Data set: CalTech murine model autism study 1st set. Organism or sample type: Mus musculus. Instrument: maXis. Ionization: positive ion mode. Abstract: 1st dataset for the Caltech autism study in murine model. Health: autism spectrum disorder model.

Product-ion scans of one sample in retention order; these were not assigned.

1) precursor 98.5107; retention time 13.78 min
87.003	100
96.008	39
77.997	28
82.996	10
88.003	5
90.948	5
86.006	4
97.009	3
90.008	3
95.010	3

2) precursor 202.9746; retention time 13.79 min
178.972	100
160.960	80
116.973	63
121.965	38
132.970	34
161.969	31
202.974	24
134.985	21
173.983	20
131.967	18
118.985	16
115.977	14
148.002	14
172.979	14
141.974	13
195.965	13
192.114	13
194.990	13
172.871	12
125.961	11
128.937	11
114.963	11

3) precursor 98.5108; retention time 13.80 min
87.002	100
96.008	34
77.998	28
97.008	8
82.996	7
86.006	6
88.005	5
90.945	4
90.008	2
84.087	2

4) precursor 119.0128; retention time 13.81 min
108.013	100
112.980	46
99.009	32
107.019	32
113.962	29
85.945	28
117.048	26
108.960	25
102.008	20
119.010	18
96.009	17
97.014	17
87.004	16
109.013	16
85.006	14
94.931	12
104.939	10
90.900	9

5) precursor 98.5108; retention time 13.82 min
87.003	100
96.008	62
77.998	41
86.005	12
82.994	9
90.946	8
97.002	5
88.003	4
90.987	3
82.943	2

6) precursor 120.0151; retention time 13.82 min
108.013	100
99.010	34
109.011	19
113.961	18
109.997	15
111.967	15
112.977	12
96.008	12
117.018	10
105.039	8
97.953	7
107.980	7
118.017	7
77.998	7
88.992	6
85.005	6
103.936	5
114.958	5
117.044	5
90.943	4
79.940	4
90.899	4

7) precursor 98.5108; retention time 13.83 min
87.003	100
96.008	35
77.998	23
86.005	8
90.947	5
97.008	5
88.003	4
82.996	3

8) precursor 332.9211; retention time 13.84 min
309.904	100
281.915	55
222.897	34
263.907	32
190.874	28
267.893	28
204.887	25
245.885	19
290.879	19
218.862	17
282.911	16
200.869	15
291.900	15
186.875	14
308.887	14
310.912	14
311.013	14
279.916	14
244.852	14
208.883	13
326.904	12
265.902	12

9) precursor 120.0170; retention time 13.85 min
108.013	100
111.967	43
113.964	38
112.978	30
89.963	20
77.997	18
117.009	16
117.037	10
114.975	9
87.000	9
108.998	7
101.950	6
114.962	4

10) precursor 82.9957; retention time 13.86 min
77.997	100
76.998	10
82.996	8
79.016	8

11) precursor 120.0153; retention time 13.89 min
108.014	100
113.963	34
99.013	22
111.968	18
109.014	17
118.008	13
92.004	11
120.018	11
90.896	9
96.009	8
99.987	8
117.003	8
87.003	7
97.005	7
103.941	6
97.950	6
106.039	6
108.069	5
99.954	5

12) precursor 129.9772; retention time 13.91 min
118.968	100
114.974	83
119.013	61
116.984	54
115.969	50
118.014	50
118.940	50
90.946	48
106.917	43
108.950	33
124.996	31

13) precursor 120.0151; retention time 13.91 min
108.015	100
113.963	16
111.967	13
99.004	11
108.960	11
112.976	11
87.006	11
79.999	8
97.011	8
110.006	8
114.964	8
117.012	7
88.023	7
97.951	6
116.006	6
112.962	6
120.014	6
96.005	4
98.030	4
107.946	4

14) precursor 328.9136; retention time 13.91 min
282.884	100
264.870	73
246.862	65
190.872	39
262.912	34
280.930	28
200.864	27
229.896	26
156.862	26
218.865	26
188.918	25
305.902	25
289.073	23
288.905	21
254.882	21
281.888	20
236.874	20
297.921	18
220.877	17
207.874	16
244.904	16
202.867	16

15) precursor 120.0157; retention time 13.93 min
108.013	100
112.979	46
111.966	40
96.009	25
118.011	22
113.963	13
99.019	13
99.964	11
87.002	10
79.019	8
107.946	8
110.005	8
88.950	8
109.942	7
108.961	5

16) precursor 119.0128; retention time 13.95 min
108.012	100
97.015	76
117.010	51
76.931	36
107.005	30
95.011	25
119.013	23
94.943	21
105.944	18
115.023	17
90.904	15
111.964	15
112.980	12
100.942	11

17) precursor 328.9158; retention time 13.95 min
264.871	100
282.883	97
246.862	72
262.921	55
202.868	50
280.890	40
280.928	37
281.923	26
200.870	23
306.917	23
190.870	22
324.932	18
287.873	18
156.865	17
219.870	17
220.878	17
307.912	17
172.871	16
248.904	15
281.885	15
208.884	15
306.888	15

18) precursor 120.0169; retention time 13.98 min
108.014	100
112.980	54
111.966	39
117.016	35
97.953	29
109.006	29
97.016	26
99.009	25
113.966	19
118.010	18
85.007	17
87.002	15
96.005	14
108.958	14
98.946	12
113.948	12
102.052	10
110.019	10
93.040	8
117.958	8
114.980	7

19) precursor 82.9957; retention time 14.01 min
77.998	100
75.510	15
79.017	14

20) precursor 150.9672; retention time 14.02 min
140.950	100
126.969	53
108.961	21
141.954	14
127.971	12
122.963	11
85.945	11
127.942	11
132.948	9
129.979	9
97.066	8
110.954	8
113.951	7
144.975	6
145.978	6
120.955	6
142.964	6
113.966	5
132.912	5
142.944	4

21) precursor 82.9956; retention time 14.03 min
77.996	100
77.001	18
78.497	16
79.017	15

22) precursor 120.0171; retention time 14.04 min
108.014	100
113.963	52
111.966	48
118.015	22
112.975	18
107.996	16
109.014	16
113.013	13
85.008	12
105.014	12
99.958	12
99.009	11
108.958	9
87.003	8
113.939	8
90.952	7
117.014	7
114.964	5

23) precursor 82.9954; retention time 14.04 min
77.998	100
77.502	29
75.495	28
82.992	22
79.517	22
78.501	20

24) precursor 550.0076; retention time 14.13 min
526.989	100
115.958	25
133.969	14
527.492	13
537.004	10
526.493	9
526.000	7
527.988	6
538.506	6
116.964	5
528.492	5
470.994	5
530.002	5
539.515	4
537.989	4
528.984	4
540.004	4
113.962	4
537.510	3
433.938	3
451.954	3
321.923	3

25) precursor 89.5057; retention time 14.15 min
87.003	100
77.998	20
86.005	7
77.001	4
82.995	4

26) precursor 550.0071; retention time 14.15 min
526.993	100
115.959	23
527.491	20
538.501	17
133.967	13
525.989	10
527.988	8
529.000	8
321.925	7
539.007	5
320.912	5
534.009	5
74.931	5
540.505	5
526.497	4
113.963	4
184.949	4
537.008	4
526.451	4
539.491	4
433.941	3
229.923	3

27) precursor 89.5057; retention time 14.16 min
87.003	100
77.998	20
86.006	8
82.996	8

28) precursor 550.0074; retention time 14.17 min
526.992	100
115.958	24
527.490	23
527.994	11
133.971	10
526.497	8
537.506	8
528.987	7
517.998	7
247.929	7
538.492	7
539.002	7
454.935	7
229.919	6
116.964	5
540.494	5
451.942	5
537.004	4
248.914	4
453.950	4
545.959	4
167.940	4

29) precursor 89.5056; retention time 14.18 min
87.003	100
77.998	24
82.996	10
86.005	8

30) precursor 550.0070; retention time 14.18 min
526.994	100
115.958	32
527.498	27
527.987	18
525.993	15
133.969	10
113.962	9
528.992	9
528.489	8
538.503	7
95.008	5
539.001	5
531.495	5
168.938	4
229.920	4
319.928	4
339.941	4
470.993	4
74.932	4
184.946	4
527.421	4
537.987	3

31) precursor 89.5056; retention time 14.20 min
87.003	100
77.998	26
86.006	9
82.995	5
88.002	3
76.999	2

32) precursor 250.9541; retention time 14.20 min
227.938	100
245.944	37
167.916	29
209.922	28
186.934	26
203.939	24
228.942	20
167.957	17
173.987	17
220.936	16
170.911	13
188.941	13
191.003	13
205.878	13
209.945	13
210.967	13
192.952	13
218.900	13
166.915	12
182.910	12
131.974	11
168.931	11

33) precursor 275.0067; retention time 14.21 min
191.970	100
233.983	52
232.995	42
214.982	34
132.955	33
142.949	24
173.962	23
251.989	21
173.989	20
131.970	17
229.993	16
215.986	16
185.916	13
227.902	13
190.987	13
203.938	12
248.916	11
232.961	11
131.950	10
149.982	10
180.888	10
156.976	10

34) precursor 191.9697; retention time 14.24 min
191.970	100
132.956	53
142.952	43
173.961	32
149.950	18
168.945	17
131.950	15
169.991	15
164.029	13
87.042	12
167.919	11
142.069	11
176.912	11
131.081	11
178.988	11
145.931	10
141.932	9
174.972	9
150.967	8
154.973	8
169.948	8
176.030	7

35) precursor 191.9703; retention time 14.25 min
191.974	100
173.961	90
132.956	53
142.952	20
177.974	19
149.947	19
150.941	17
162.048	16
92.898	15
167.976	15
148.980	14
162.991	14
167.957	13
152.003	12
158.935	12
174.977	12
188.936	12
90.900	11
125.962	11
164.980	11
168.936	11
100.071	11

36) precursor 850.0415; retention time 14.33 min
808.005	100
850.054	34
809.003	27
675.979	18
694.021	11
454.945	7
461.932	5
565.961	5
319.933	5
556.589	5
612.775	5
677.992	5
697.178	5
328.946	5
559.761	5
469.971	5
655.973	5
389.975	5
676.996	5
685.703	5
154.997	4
232.922	4

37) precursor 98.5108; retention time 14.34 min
87.002	100
96.007	55
79.001	17
95.011	15
77.996	7
86.045	5

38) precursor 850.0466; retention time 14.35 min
807.999	100
850.045	41
809.000	22
675.976	10
451.950	6
728.671	5
432.923	5
800.150	5
291.932	4
299.933	4
348.828	4
413.725	4
456.210	4
761.336	4
791.007	4
554.660	4
655.962	4
487.992	4
758.733	4
677.006	3
778.860	3
449.950	3

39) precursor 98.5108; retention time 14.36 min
87.003	100
96.007	23
77.997	13
96.998	11
88.006	4

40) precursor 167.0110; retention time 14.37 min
125.984	100
84.958	46
143.994	30
147.975	12
138.959	10
161.972	10
144.060	10
151.100	10
124.085	10
126.968	10
82.981	9
91.891	8
140.943	8
143.034	8
158.974	8
146.965	6
161.012	6
123.091	6
124.965	4

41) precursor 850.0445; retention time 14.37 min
808.001	100
850.049	54
809.008	13
299.928	10
175.983	8
319.937	8
762.100	6
655.975	6
675.982	5
155.982	5
235.967	5
411.942	5
809.991	5
164.954	5
337.945	4
822.040	4
360.431	4
628.210	4
712.645	4
248.916	4
548.614	4
676.963	4

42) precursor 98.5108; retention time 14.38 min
87.001	100
78.000	60
96.007	34
87.105	15
96.894	11

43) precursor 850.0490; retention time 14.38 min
807.997	100
850.053	39
675.972	21
543.959	15
809.000	14
359.946	8
523.878	6
348.962	5
227.930	5
709.062	5
236.955	5
451.943	5
435.683	4
429.946	4
175.980	4
585.965	4
490.720	4
563.969	4
719.724	4
605.994	4
520.821	3
808.948	3

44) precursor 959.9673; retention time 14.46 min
959.967	100
957.987	14
434.971	8
442.488	7
899.908	7
738.101	7
870.247	7
862.614	6
921.997	6
906.565	6
790.997	6
529.731	6
589.702	6
835.297	5
256.004	5
645.588	5
744.419	5
361.179	5
743.731	5
832.523	5
940.959	5
278.970	4

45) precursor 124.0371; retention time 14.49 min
124.037	100
113.962	19
100.021	5
120.028	5
83.060	4
121.039	3
95.082	2

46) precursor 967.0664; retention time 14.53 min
922.009	100
789.981	14
384.896	11
921.919	11
923.053	11
696.174	10
788.566	10
813.585	10
715.274	9
489.473	9
853.103	9
544.692	8
677.975	8
716.596	8
473.949	8
864.890	8
673.632	7
830.269	7
863.718	7
534.146	7
750.287	7
778.982	7

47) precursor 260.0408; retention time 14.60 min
177.005	100
158.995	97
195.015	61
116.985	30
237.021	27
98.973	26
140.004	25
194.980	20
218.036	20
158.008	17
200.025	17
219.006	17
219.035	17
134.993	16
132.992	15
175.988	14
192.999	14
195.962	14
214.986	14
236.961	14
150.968	13
142.951	12

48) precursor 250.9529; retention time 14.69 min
227.936	100
245.949	48
168.919	38
203.936	27
210.930	25
167.913	23
185.927	22
209.922	21
101.971	19
186.929	19
219.925	17
190.017	16
211.924	16
249.185	14
134.937	13
209.001	13
203.896	13
249.102	13
162.986	12
189.993	12
208.922	12
218.089	11

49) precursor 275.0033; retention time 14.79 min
191.966	100
132.954	51
214.988	39
233.981	39
209.980	30
215.987	30
251.988	23
192.977	20
232.995	16
159.942	15
200.964	15
224.916	15
155.973	14
147.078	14
234.992	14
145.019	13
190.992	13
171.989	12
91.949	12
170.048	12
171.961	12
233.048	12

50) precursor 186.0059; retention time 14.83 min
145.006	100
98.972	92
163.016	67
176.019	52
181.026	44
139.999	44
146.021	39
164.024	30
145.951	23
158.013	23
157.994	19
84.959	19
143.956	19
116.982	18
161.964	18
125.987	17
180.998	16
126.967	16
117.973	15
151.107	12
158.975	11
142.993	10

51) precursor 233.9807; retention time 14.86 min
191.968	100
132.957	72
150.968	70
209.978	64
173.959	42
142.954	35
172.975	23
131.954	21
174.971	17
207.052	16
221.955	15
153.943	14
176.978	14
167.020	12
183.015	12
215.984	12
173.984	11
190.986	11
192.997	11
214.998	11
172.136	10
216.123	10

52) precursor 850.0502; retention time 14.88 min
808.000	100
850.049	36
808.995	24
227.924	8
675.971	7
563.959	7
806.615	5
337.942	5
308.875	4
543.959	4
320.912	4
655.977	4
248.916	4
583.910	4
807.857	4
228.894	4
234.963	4
673.893	4
565.962	3
605.811	3
236.956	3
797.498	3

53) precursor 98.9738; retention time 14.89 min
98.974	100
78.498	2

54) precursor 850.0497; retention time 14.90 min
807.996	100
850.040	27
808.999	26
319.937	7
655.975	7
675.989	6
317.954	4
625.735	4
212.917	4
256.952	4
368.979	3
428.998	3
543.953	3
675.792	3
645.806	3
135.001	3
564.982	3
592.693	3
176.987	3
265.015	3
676.875	3
105.907	3

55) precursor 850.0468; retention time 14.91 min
808.003	100
850.055	60
809.007	22
675.975	10
563.972	9
751.723	8
451.965	7
246.821	7
328.969	6
543.957	6
236.968	5
688.677	5
496.766	5
693.960	5
359.942	5
649.833	5
760.170	5
800.279	5
805.347	5
359.859	5
515.951	5
732.459	5

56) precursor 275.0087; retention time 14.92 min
191.970	100
173.960	46
132.956	39
233.978	25
251.990	21
232.991	21
192.983	18
214.984	16
149.980	14
171.964	14
252.966	14
174.967	13
130.962	11
155.975	11
206.063	10
172.996	10
118.942	9
214.921	9
112.991	8
154.990	8
180.977	8
174.941	8

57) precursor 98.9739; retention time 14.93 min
98.974	100
90.524	5
90.507	4

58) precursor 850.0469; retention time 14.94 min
808.001	100
850.049	26
808.995	11
675.992	8
676.974	7
359.943	5
810.036	5
693.997	4
695.985	4
227.909	4
228.909	4
320.919	4
134.986	3
226.992	3
368.971	3
587.706	3
451.963	3
538.685	3
471.952	3
771.742	3
275.015	2
316.930	2

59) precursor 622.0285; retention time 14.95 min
622.031	100
215.958	18
331.952	15
288.925	15
417.231	13
212.906	13
303.048	13
374.025	12
427.717	12
434.064	12
265.946	12
336.956	12
355.753	11
268.988	11
354.940	11
268.925	11
251.947	10
291.915	10
352.936	10
136.059	10
274.925	10
332.942	10

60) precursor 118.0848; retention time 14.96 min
98.974	100
118.084	27
116.065	13
99.044	12
115.055	11
90.903	10
75.026	8
